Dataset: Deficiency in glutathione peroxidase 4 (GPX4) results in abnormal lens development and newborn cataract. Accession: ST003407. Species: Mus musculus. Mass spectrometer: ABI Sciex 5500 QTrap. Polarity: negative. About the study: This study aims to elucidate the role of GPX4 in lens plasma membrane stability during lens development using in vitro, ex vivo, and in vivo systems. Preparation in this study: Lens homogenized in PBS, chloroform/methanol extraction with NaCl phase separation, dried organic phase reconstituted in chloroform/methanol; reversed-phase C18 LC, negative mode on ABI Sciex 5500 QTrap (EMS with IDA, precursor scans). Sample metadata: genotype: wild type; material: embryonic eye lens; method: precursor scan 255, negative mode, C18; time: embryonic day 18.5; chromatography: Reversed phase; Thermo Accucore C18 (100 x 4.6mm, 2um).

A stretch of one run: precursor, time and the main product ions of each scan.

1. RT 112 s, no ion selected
314.2 7
320.0 7
338.5 9
342.3 11
366.0 21
370.6 9
378.4 9
401.0 100
418.6 9
422.5 4

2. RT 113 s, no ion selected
337.5 100
358.9 58
362.0 21
385.4 90
401.4 32
406.5 63
449.3 16
468.5 84
576.7 74

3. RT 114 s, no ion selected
322.8 22
344.4 13
358.5 100
368.5 9
391.2 11
398.1 35
418.2 9
440.4 22
447.2 17
487.6 13
504.6 54
546.0 52
593.5 4

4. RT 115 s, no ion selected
302.9 26
314.3 15
319.7 6
322.8 21
339.4 36
343.8 19
359.0 100
363.4 13
368.8 43
388.8 17
397.3 6
404.0 17
422.7 30
445.0 32
512.0 26
516.7 6
944.0 19

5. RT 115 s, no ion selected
315.2 31
318.5 10
322.8 15
343.0 63
358.5 100
379.1 79
405.6 15
419.5 8
429.1 38
443.7 27
461.7 35
487.0 12
494.0 15

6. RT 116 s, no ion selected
301.4 14
314.6 29
320.8 19
338.7 98
358.6 71
387.5 57
403.1 14
418.6 17
423.0 36
428.8 24
459.2 43
462.0 10
473.7 7
533.5 100

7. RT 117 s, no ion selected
301.3 56
316.5 48
358.8 100
399.8 28
403.8 32
446.0 32
450.2 16
469.0 72

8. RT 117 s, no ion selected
304.8 17
320.0 17
343.4 25
359.1 35
387.1 67
392.0 38
418.5 100
428.0 19
440.3 6
450.1 29
513.6 50
530.0 56

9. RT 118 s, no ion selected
301.2 37
319.1 22
339.0 37
358.7 22
387.1 44
409.5 15
464.0 15
492.8 15
532.0 100

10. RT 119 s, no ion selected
320.8 56
341.2 62
358.9 53
367.0 28
379.0 56
410.5 12
433.2 25
496.0 100
514.2 47

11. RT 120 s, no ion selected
300.8 15
335.4 96
341.2 12
358.9 46
387.5 15
399.4 100
422.6 96
427.5 42
448.1 88
485.0 35
512.4 38

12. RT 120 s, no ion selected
321.1 34
342.4 74
359.0 100
384.4 34
418.0 11
428.0 43
445.6 26
511.4 17
532.2 40

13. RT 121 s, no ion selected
314.0 16
359.4 100
377.8 20
398.4 40
403.4 48

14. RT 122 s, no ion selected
314.1 28
317.9 28
322.9 31
345.4 17
358.6 100
366.3 17
378.9 17
391.0 44
429.0 33
449.1 25
452.9 44
531.8 28
568.5 6

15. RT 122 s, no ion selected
304.5 4
314.5 11
319.2 9
322.5 9
340.2 12
358.7 81
367.9 39
371.5 7
388.6 100
406.0 7
418.8 7
426.9 21
467.5 7
531.3 11
837.8 9

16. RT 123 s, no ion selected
301.1 42
321.0 82
354.6 30
362.0 24
378.6 100
386.4 15
427.8 21
471.7 9
684.6 21

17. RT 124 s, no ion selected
301.7 15
320.6 30
338.6 90
358.6 25
404.7 40
425.0 40
428.2 15
475.5 20
493.0 100

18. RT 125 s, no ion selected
302.9 25
320.0 71
331.0 62
359.2 100
384.3 50
397.2 33
405.0 75
422.4 21
466.3 25
540.6 25
572.0 38
580.2 29

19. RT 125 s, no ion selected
302.0 9
316.0 9
321.4 13
335.4 13
340.9 81
358.8 100
362.8 17
370.0 9
398.7 30
404.2 9
419.2 34
428.2 9
443.4 13
472.0 26
482.2 32

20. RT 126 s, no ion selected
301.4 30
340.4 100
358.5 75
426.9 85
461.0 90
464.5 15
550.8 40
762.2 20

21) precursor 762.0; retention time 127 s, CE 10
318.1 21
334.0 21
346.0 28
424.9 34
444.8 30
474.1 100
477.9 31
513.9 30
537.9 30
557.9 44
561.5 87
563.6 54
575.9 25
642.1 34
681.8 31
741.9 34
761.8 34
762.1 73

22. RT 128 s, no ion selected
362.9 1
392.7 3
401.1 2
423.1 2
452.2 90
480.3 29
510.0 1
520.0 1
524.4 9
530.8 3
540.3 100

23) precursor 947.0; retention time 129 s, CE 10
473.2 100
473.9 3
474.2 2

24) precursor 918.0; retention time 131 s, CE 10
283.2 4
325.3 9
365.0 4
434.1 4
463.9 6
473.2 100
473.6 4
474.2 45
480.2 4
494.0 5
543.8 4
579.8 4
613.9 3
624.2 4
644.0 7
693.9 3
714.0 5
858.0 3

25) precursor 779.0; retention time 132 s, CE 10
305.1 48
377.0 37
464.9 32
473.2 61
474.2 30
509.0 36
532.9 30
554.8 33
574.9 38
578.9 45
590.8 31
618.9 46
635.0 39
638.8 32
658.9 57
678.9 37
738.8 32
778.9 100

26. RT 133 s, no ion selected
322.9 1
392.4 1
402.0 2
452.2 20
480.2 22
530.5 7
540.3 100

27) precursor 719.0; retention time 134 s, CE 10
391.0 29
430.9 26
466.9 22
473.0 27
494.9 48
512.9 25
538.9 23
552.9 30
558.9 22
574.9 25
578.9 32
599.0 30
618.9 28
638.8 39
658.9 36
678.8 28
698.9 34
718.9 100

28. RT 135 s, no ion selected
380.0 1
389.0 2
430.7 1
452.2 11
480.3 20
530.9 6
540.4 100
662.1 1

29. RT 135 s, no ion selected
341.5 3
358.9 8
380.5 1
395.0 1
399.0 4
452.2 6
466.0 1
480.3 18
492.5 2
531.2 12
540.3 100

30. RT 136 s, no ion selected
322.8 1
339.7 2
347.2 1
354.4 1
358.8 1
368.0 2
379.4 2
398.6 3
418.9 1
452.2 7
480.2 23
490.0 2
495.6 1
530.2 5
540.4 100
559.5 3
621.7 2

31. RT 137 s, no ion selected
302.7 1
359.4 11
378.6 1
405.4 1
443.3 2
452.3 30
480.3 55
521.0 4
531.7 19
540.3 100
587.2 5

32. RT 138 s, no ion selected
316.3 2
322.0 1
359.2 7
436.9 1
452.3 16
480.1 11
530.7 6
540.4 100

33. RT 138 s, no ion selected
314.1 1
321.0 3
358.5 3
363.2 2
445.0 5
452.2 6
480.3 15
531.9 5
540.3 100
551.0 1

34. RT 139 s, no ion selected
358.9 4
392.7 6
452.2 5
457.6 2
480.1 7
531.1 5
540.3 100

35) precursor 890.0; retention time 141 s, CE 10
316.1 60
352.1 37
389.0 30
458.9 33
477.0 40
510.0 70
518.0 40
534.8 100
544.9 50
545.8 50
569.9 60
596.9 30
617.9 53
729.8 33
762.9 40
789.8 80
849.8 50
889.7 57

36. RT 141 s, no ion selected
341.9 8
358.2 17
387.3 11
392.8 7
428.0 3
452.2 25
480.2 40
491.8 1
531.3 15
540.5 100

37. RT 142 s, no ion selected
318.8 11
337.2 5
359.4 2
398.5 1
452.2 49
469.0 1
480.4 45
510.6 2
530.3 6
540.4 100

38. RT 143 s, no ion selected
314.3 1
342.2 7
358.8 5
378.8 4
398.9 2
405.8 2
418.4 2
445.9 4
452.1 11
480.1 19
531.1 7
540.3 100
779.4 2

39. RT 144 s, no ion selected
321.2 2
358.4 1
401.0 4
407.1 3
417.5 3
428.8 2
445.2 2
452.1 4
480.6 5
491.0 3
508.4 2
524.8 3
530.2 2
540.2 100
564.0 3
634.4 5

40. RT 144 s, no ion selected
320.8 6
340.2 4
359.4 2
387.0 4
447.4 3
452.2 30
480.5 12
495.2 11
530.4 3
540.4 100

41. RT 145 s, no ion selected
365.0 5
394.0 5
452.1 28
480.2 31
512.8 6
530.4 9
540.4 100
623.2 10

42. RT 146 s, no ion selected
358.8 4
380.8 18
387.7 2
403.6 3
409.7 4
445.0 4
452.1 24
474.0 5
480.3 50
484.0 5
532.1 25
540.2 100
552.1 4
646.7 2

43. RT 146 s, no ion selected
321.8 10
398.6 2
452.1 43
471.4 3
480.2 13
486.0 3
531.0 6
540.3 100

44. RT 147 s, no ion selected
303.0 4
319.9 10
358.8 5
378.5 8
400.2 9
407.0 7
426.3 3
438.2 3
452.3 22
480.1 30
508.0 4
512.2 2
524.2 2
531.9 7
540.4 100

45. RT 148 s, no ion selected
314.9 10
358.1 16
376.8 4
388.6 3
398.3 3
418.3 3
427.3 6
452.2 33
460.0 2
480.1 42
513.1 10
529.9 20
540.4 100
642.0 13

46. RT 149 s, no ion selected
311.5 9
339.5 11
358.9 7
393.2 8
401.8 18
428.0 5
438.6 4
444.4 3
452.2 10
480.2 40
520.4 5
523.7 6
530.9 11
540.3 100
566.5 1
700.3 2

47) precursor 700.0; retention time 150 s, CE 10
309.2 47
314.2 51
321.0 22
335.9 20
340.0 22
340.8 38
346.1 25
363.0 24
376.0 16
422.9 18
426.9 38
444.0 18
514.0 49
517.9 35
558.0 44
659.8 47
699.8 100
700.4 25

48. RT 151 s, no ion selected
302.0 4
315.8 19
322.9 13
353.3 4
358.6 7
380.5 8
405.3 2
419.2 4
445.0 4
452.3 16
461.3 8
480.7 22
531.8 4
540.4 100

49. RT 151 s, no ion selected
340.0 2
378.9 3
402.9 23
452.2 10
460.3 7
480.1 28
519.7 4
531.0 18
540.3 100
610.6 2

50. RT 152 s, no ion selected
339.0 4
362.0 15
366.4 4
375.0 4
380.8 10
386.6 3
428.8 2
436.4 3
452.0 19
480.6 32
531.4 4
540.2 100
551.2 2

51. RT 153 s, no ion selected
301.5 2
331.0 8
359.0 35
368.0 2
391.8 4
418.8 3
422.5 3
452.4 9
480.1 9
491.6 7
523.2 5
530.3 9
540.3 100

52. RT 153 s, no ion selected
303.5 27
358.8 40
391.3 63
404.7 58
418.2 8
442.0 45
452.1 93
471.6 10
480.9 58
490.4 10
540.2 100

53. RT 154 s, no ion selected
302.6 11
319.4 20
324.5 4
368.0 4
404.0 4
430.7 6
454.0 31
461.7 3
468.6 36
480.0 100
514.6 6
530.2 7
540.5 96

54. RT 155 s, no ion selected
338.9 7
360.8 6
385.2 5
399.2 7
411.2 6
452.4 8
462.9 9
480.6 14
491.0 6
540.7 100

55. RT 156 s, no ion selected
318.0 16
340.9 31
378.5 23
401.1 22
406.5 4
422.8 7
451.9 68
460.8 6
480.2 11
532.5 6
540.4 100

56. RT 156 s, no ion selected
338.3 3
383.7 5
398.5 9
413.2 4
423.7 3
431.3 3
450.0 7
457.6 9
471.5 25
480.2 8
540.4 100
601.3 31
661.0 8

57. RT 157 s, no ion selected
302.9 11
320.0 7
340.0 12
350.4 4
359.2 35
427.0 27
433.7 4
445.2 14
480.2 4
512.6 4
531.8 25
540.4 100

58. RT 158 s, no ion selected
358.9 12
412.0 5
424.0 4
452.3 3
481.0 14
530.4 11
540.3 100

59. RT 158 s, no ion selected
306.0 9
321.6 10
358.3 26
380.8 10
401.7 3
446.0 4
452.7 8
464.8 28
480.4 11
492.0 4
512.8 4
529.8 8
540.6 100

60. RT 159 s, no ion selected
312.4 10
322.7 36
358.5 24
388.0 19
397.2 13
404.4 16
410.3 13
452.5 22
463.6 16
480.1 25
531.2 16
540.2 100
625.0 14

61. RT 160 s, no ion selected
319.7 4
322.8 10
339.2 14
343.1 18
359.1 28
405.6 13
410.0 5
418.7 4
452.3 20
464.3 18
480.2 46
540.2 100

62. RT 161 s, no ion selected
320.4 11
339.9 7
398.0 13
427.1 6
453.0 11
462.0 17
480.1 14
531.5 6
540.4 100
548.5 2
586.4 11
612.4 6

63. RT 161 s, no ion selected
319.6 23
342.9 17
358.7 6
403.2 20
419.0 24
451.7 14
456.2 10
480.3 35
540.3 100

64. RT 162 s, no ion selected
322.8 6
339.9 28
386.7 5
395.5 9
405.0 25
466.5 3
504.5 3
533.0 12
540.5 100

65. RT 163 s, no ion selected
322.8 26
358.8 15
378.5 5
400.0 10
425.0 19
452.4 6
480.2 19
511.0 8
532.6 14
540.2 100

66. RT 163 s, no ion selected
301.6 9
314.9 6
319.3 2
334.5 3
342.8 13
359.3 32
387.3 6
402.0 15
418.8 19
430.5 13
442.3 2
463.6 8
480.1 6
511.9 23
540.3 100
551.0 12

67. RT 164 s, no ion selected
329.0 18
339.3 27
353.7 9
358.2 19
378.6 15
401.9 10
452.9 42
461.6 33
471.7 9
480.3 16
486.8 12
530.8 6
540.3 100

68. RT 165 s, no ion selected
356.5 25
378.0 12
404.8 21
418.7 7
432.8 8
468.6 10
483.2 15
540.4 100

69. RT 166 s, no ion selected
301.2 27
322.7 33
339.1 20
359.1 43
399.0 55
440.0 13
453.0 35
480.1 50
483.6 25
491.2 7
528.4 25
531.6 15
540.1 100

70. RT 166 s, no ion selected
326.5 3
378.5 3
418.9 28
423.5 6
480.5 11
512.2 33
540.5 100
587.0 17

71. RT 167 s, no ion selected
314.6 22
324.0 16
342.6 11
358.5 84
374.2 18
386.3 11
428.0 44
469.2 15
480.4 13
490.2 18
502.0 7
531.0 7
540.5 100

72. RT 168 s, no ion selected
302.0 26
319.0 48
358.8 52
377.4 39
384.2 16
391.0 29
400.7 45
418.4 32
444.0 29
480.2 39
532.0 77
540.5 100

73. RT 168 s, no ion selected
301.4 32
322.9 70
338.4 27
358.9 84
445.7 8
452.6 14
465.3 38
531.8 35
540.1 100
574.7 8

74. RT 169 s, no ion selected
302.7 23
341.5 4
359.0 56
389.4 25
426.6 12
452.4 9
463.3 5
480.1 22
491.8 8
540.3 100
577.5 2
605.8 5
